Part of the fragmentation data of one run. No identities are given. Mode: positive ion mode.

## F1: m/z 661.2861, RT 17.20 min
over 50% | 643.267
10 to 50% | 632.096,629.268,626.328,625.487,624.906,613.450,603.200,587.386,583.344,569.038,551.397,547.491,533.194,455.334,430.473,419.475,391.083,389.013,359.268,355.901,351.185,343.309,324.934,271.033
up to 10% | 622.979,478.404,265.155

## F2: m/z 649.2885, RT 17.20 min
over 50% | 631.029,347.195,329.350
10 to 50% | 617.092,613.121,590.542,556.830,495.005,485.122,331.157,323.226,312.880,307.170,268.938
up to 10% | 631.952,602.866,571.489,523.114,507.133,426.863,420.964,345.040,341.285,299.126,296.962,261.285,243.109,239.939

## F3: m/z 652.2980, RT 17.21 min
over 50% | 617.186,537.353,317.229,299.256
10 to 50% | 635.318,634.563,633.422,615.391,593.160,536.730,522.910,457.405,409.021,397.388,375.990,373.143,362.067,361.259,329.335,323.119,313.263,305.116,293.184,281.320,239.265,221.143,219.083,207.024

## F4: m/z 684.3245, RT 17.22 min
over 50% | 666.207,648.028,616.968,565.396,543.545,381.057,331.012
10 to 50% | 648.991,630.914,617.499,611.646,606.753,596.074,583.905,556.715,539.335,524.740,507.073,497.154,462.007,452.993,429.143,403.353,379.180,341.080,317.252,300.102,295.161

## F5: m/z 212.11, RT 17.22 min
over 50% | 195.108,194.142
10 to 50% | 199.980,184.041,179.918,177.008,176.107,170.957,170.047,166.878,119.112,93.958
up to 10% | 202.963,197.171,182.955,181.212,166.035,160.097,154.195,152.169,144.050,141.900,138.009,130.164,120.950,117.945,106.869,66.998

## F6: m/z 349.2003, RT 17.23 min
over 50% | 331.146
10 to 50% | 313.132,295.178
up to 10% | 317.029,289.103,285.135,277.215,275.235,267.123,261.217,257.274,252.989,249.164,235.238,193.112,172.975,149.068

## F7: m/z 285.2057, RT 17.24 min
over 50% | 268.118
10 to 50% | 256.120,250.188
up to 10% | 238.208,232.187,214.200

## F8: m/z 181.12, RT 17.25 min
over 50% | 163.035,134.997
10 to 50% | 145.026,138.952,120.978,106.958,94.972
up to 10% | 153.049,137.123,124.903,122.951,108.926,93.034,81.028

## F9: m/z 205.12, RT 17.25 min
over 50% | 187.067
10 to 50% | 177.052,169.025,159.088,145.003
up to 10% | 162.970,149.036,143.007,130.987

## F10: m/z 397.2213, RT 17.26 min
over 50% | 379.153
10 to 50% | 361.141,325.076
up to 10% | 379.986,378.297,373.072,367.172,362.032,355.987,351.221,347.232,343.137,337.253,334.225,333.004,329.134,325.718,303.179,297.036,281.051,259.242,250.089,144.949

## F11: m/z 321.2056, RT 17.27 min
over 50% | 303.197,229.101
10 to 50% | 211.095,201.122,187.072,145.050
up to 10% | 247.166,185.053,183.110,173.094,169.080,130.973,128.899

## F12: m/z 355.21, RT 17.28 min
over 50% | 307.135
10 to 50% | 337.156,309.207,308.096,291.231,265.141,235.994
up to 10% | 325.214,319.270,301.318,253.053

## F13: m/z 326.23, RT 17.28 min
over 50% | 267.117
10 to 50% | 308.123,285.066,266.103,249.047
up to 10% | 281.142,270.243,269.109,265.013,231.186,213.080

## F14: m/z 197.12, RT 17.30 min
over 50% | 179.071,135.052
10 to 50% | 161.016
up to 10% | 106.938

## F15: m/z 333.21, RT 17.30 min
over 50% | 315.190
10 to 50% | 297.130,279.275
up to 10% | 300.862,287.955,287.035,272.282,269.256,251.068,241.258,217.106,213.056,205.134,201.055,181.127,173.140,171.028,149.103

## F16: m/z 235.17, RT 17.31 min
over 50% | 217.042
10 to 50% | 199.058,193.880,192.974,189.084,179.074,175.100
up to 10% | 207.018,191.157,185.050,173.117,171.009,161.158,158.987,151.040,133.011,122.977,120.990

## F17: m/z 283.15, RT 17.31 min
over 50% | 223.038
10 to 50% | 265.137,205.139
up to 10% | 247.159,133.989,124.926

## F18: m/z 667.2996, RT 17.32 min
over 50% | 649.112
10 to 50% | 648.593,617.575,594.278,538.396,489.159,429.176,391.188,388.954
up to 10% | 635.364,621.287,609.036,608.452,596.204,505.504,481.077,476.500,466.980,457.283,453.362,418.800,381.274,307.121,258.859

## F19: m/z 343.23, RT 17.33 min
over 50% | 325.175
10 to 50% | 307.067,271.131,262.048,243.095
up to 10% | 334.273,311.184,299.198,289.233,285.196,269.083,253.149,241.103,235.225,227.223,225.189,223.064,211.165,199.143,195.077,169.019,161.039,159.113

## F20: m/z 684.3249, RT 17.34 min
over 50% | 667.322,601.660,496.107
10 to 50% | 649.876,649.134,640.325,630.821,624.997,618.155,596.468,575.078,565.085,557.232,385.456,342.668,336.947,318.387,293.012,240.815,207.068
up to 10% | 639.407,626.412,584.780,558.040,486.032,429.860,406.320,321.025

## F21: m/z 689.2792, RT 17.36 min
over 50% | 671.108,341.010
10 to 50% | 653.139,639.039,597.186,579.097,561.177,547.354,543.255,529.259,511.229,499.316,467.306,463.370,339.233,321.061
up to 10% | 657.111,565.255,537.099,519.248,497.305,479.344,455.315,439.198,429.054,370.966,352.930,248.797

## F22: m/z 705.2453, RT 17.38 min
over 50% | 687.144,655.168,356.998
10 to 50% | 635.220
up to 10% | 673.240,613.154,563.173,535.148,355.167,265.047

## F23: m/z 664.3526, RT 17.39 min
over 50% | 646.493,484.966,323.203
10 to 50% | 629.107,608.235,574.454,551.271,525.325,518.169,484.077,467.156,407.328,231.234,213.262
up to 10% | 607.288,583.617,537.277,496.528,495.507,486.750,447.399,431.170,419.341,325.147,228.943

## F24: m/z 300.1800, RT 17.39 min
over 50% | 282.239,281.175
10 to 50% | 283.056,268.188,265.107,264.180,263.187,247.260,239.190,229.113,211.144
up to 10% | 269.188,259.013,253.237,243.092,240.028,225.040,221.197,199.110,197.103,193.159,187.162,186.155,185.228,183.075,173.048,171.095,131.122

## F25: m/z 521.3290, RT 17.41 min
over 50% | 504.065,486.146
10 to 50% | 468.297
up to 10% | 503.169,485.070,467.361

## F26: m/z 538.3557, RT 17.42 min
over 50% | 522.116
10 to 50% | 520.994,504.157
up to 10% | 503.127

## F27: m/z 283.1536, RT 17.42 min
over 50% | 224.037
10 to 50% | 266.048,222.992,206.051
up to 10% | 204.958

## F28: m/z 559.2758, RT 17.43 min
over 50% | 540.273
10 to 50% | 541.218,522.251
up to 10% | 542.288,539.240,523.341,504.332

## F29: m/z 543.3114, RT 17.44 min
over 50% | 525.213,418.304
10 to 50% | 524.288,507.219,506.302,400.212
up to 10% | 489.350,399.235

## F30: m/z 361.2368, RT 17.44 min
over 50% | 343.139,325.168
10 to 50% | 319.162,307.179
up to 10% | 329.194,301.251,297.130,289.199,287.245,285.137,279.172,265.083,259.111,245.189,241.186,225.181,211.030

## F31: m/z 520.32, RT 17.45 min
over 50% | 502.145,484.266
10 to 50% | 466.201
up to 10% | 503.073,501.237,483.201,473.914,465.093,433.895,396.357,343.278

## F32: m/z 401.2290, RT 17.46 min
over 50% | 383.146
10 to 50% | 365.160,331.114,303.146,285.106,245.229
up to 10% | 217.152,207.052

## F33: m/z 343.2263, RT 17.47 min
over 50% | 326.213,325.191
10 to 50% | 308.180,307.177,290.209,289.167,256.118,255.092,232.063,231.096,212.044,211.113
up to 10% | 298.185,280.111,274.045,273.097,266.168,265.199,230.166,229.141,228.187,227.139,223.112,214.080,213.104,209.932,197.162,169.137

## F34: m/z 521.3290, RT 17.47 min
over 50% | 505.045
10 to 50% | 487.154,469.222
up to 10% | 504.141,486.059,468.214,417.183

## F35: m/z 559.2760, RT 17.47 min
over 50% | 541.235,540.224
10 to 50% | 542.214,522.187
up to 10% | 523.264,504.246

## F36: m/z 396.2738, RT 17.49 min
over 50% | 343.083
10 to 50% | 361.013,325.165
up to 10% | 307.130,289.185,263.044,245.088,227.063,211.119

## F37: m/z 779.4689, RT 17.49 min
over 50% | 761.626,417.245,401.369
10 to 50% | 760.881,749.459,743.329,742.667,719.466,708.293,663.141,631.061,603.371,599.394,529.571,399.117,365.162,285.223
up to 10% | 740.866,721.370,648.285,622.836,615.276,610.190,457.027,413.192,353.417,325.121,255.124

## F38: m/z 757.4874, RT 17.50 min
over 50% | 739.356,567.731,418.758,418.194,417.281
10 to 50% | 720.902,711.091,699.005,688.864,549.284,531.397,471.289,419.400,402.449,314.954
up to 10% | 513.195

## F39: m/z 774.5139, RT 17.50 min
over 50% | 417.318
10 to 50% | 757.392,756.198,738.546,728.004,687.452,684.395,607.172,599.732,553.262,424.512,418.190,408.280,349.287
up to 10% | 746.443,726.217,660.833,455.122,432.085,422.281,401.277,381.302,356.961

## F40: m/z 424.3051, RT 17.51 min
over 50% | 343.135,325.185
10 to 50% | 406.088,388.986,378.066,307.196,289.143,279.332,263.073,255.015,245.238,240.120,239.155,237.010,231.106,226.988,223.108,219.130,213.074,209.202,207.056,197.105,195.088,185.034,181.123
up to 10% | 361.134,273.013,211.134

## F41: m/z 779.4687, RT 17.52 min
over 50% | 401.215
10 to 50% | 744.086,565.473,557.429,547.237,418.251,417.466,409.236,402.224,365.416,347.924,347.332,313.823,310.252,267.915
up to 10% | 761.703,717.302,685.621,644.360,611.469,581.218,423.447,415.911,402.778,313.277,289.198,274.278,270.998

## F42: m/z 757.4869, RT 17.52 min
over 50% | 543.384,417.247
10 to 50% | 740.331,726.398,720.344,714.573,712.022,686.944,668.120,642.902,626.221,622.001,561.390,496.209,488.576,428.923,420.351,418.331,375.329,322.252
up to 10% | 549.370,419.333,380.389,319.250,264.306

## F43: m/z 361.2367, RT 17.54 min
over 50% | 344.208,326.271
10 to 50% | 343.138,325.158,319.161,308.213
up to 10% | 345.087,320.246,290.260,288.250,280.253,272.741,207.101

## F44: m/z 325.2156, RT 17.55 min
over 50% | 307.158,269.187
10 to 50% | 289.198,279.124,268.086,265.130,255.185,237.061,211.187,197.136
up to 10% | 297.159,283.112,263.215,251.242,247.033,243.002,241.235,239.080,233.259,229.081,227.094,223.250,219.079,209.167,195.110,185.010,169.014,145.018

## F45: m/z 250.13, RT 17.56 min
over 50% | 232.137
10 to 50% | 243.955,231.135,229.044,222.132,214.268,208.084
up to 10% | 240.179,233.003,230.037,219.148,205.076,204.106,191.198,190.125,185.873,181.176,180.067,176.115,167.905,154.074,149.010,147.157,137.072,117.012,86.010,80.877,79.912

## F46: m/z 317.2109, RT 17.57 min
over 50% | 299.139
10 to 50% | 281.100,263.218
up to 10% | 271.202,253.134,247.107,245.191,243.244,229.096,211.167,205.200,203.015,201.015,197.164,187.139,183.147

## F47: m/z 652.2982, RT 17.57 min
over 50% | 634.453,617.112,299.223
10 to 50% | 652.307,633.555,627.135,616.378,605.751,588.374,581.155,575.992,555.926,519.221,503.159,495.073,377.045,346.136,317.066,283.169,243.263,205.205
up to 10% | 593.714,545.912,525.195,486.153,472.713,311.319,194.777

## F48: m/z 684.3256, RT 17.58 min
over 50% | 652.316,551.144,331.011,250.982
10 to 50% | 666.352,665.135,649.499,648.202,635.506,630.346,603.172,593.294,590.260,568.049,550.532,540.276,509.172,507.324,444.224,417.162,375.339,352.710,313.196,312.168,299.283,267.164,238.120,213.137

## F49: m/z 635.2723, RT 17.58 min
over 50% | 626.053,617.061,599.446,575.230,411.013
10 to 50% | 605.370,603.067,597.306,596.538,588.863,565.884,560.973,554.041,551.464,549.782,525.142,509.485,464.196,421.278,417.453,402.429,400.918,388.796,387.214,255.193

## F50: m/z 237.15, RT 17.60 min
over 50% | 219.036
10 to 50% | 201.026,176.990
up to 10% | 209.034,195.031,191.036,183.076,181.030,175.054,173.089,169.173,167.088,161.066,159.084,149.069,134.916,132.997,131.102

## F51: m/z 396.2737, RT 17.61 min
over 50% | 379.172,344.144
10 to 50% | 362.075,361.262,326.313,316.272,308.223
up to 10% | 380.275,376.097,363.373,351.256,343.245,334.139,329.034,298.336,297.240,290.357,286.187,283.076,279.175,264.195,246.154,245.000,228.001,227.062,210.084,206.157,199.943

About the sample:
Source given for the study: sea water
Instrument: TSQ Vantage (Thermo Scientific)
Sample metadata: method: reverse phase LC, TSQ Vantage SRM, ESI; setting: coastal bay, surface water; material: surface seawater
Title: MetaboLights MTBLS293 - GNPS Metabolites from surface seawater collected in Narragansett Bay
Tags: sea water
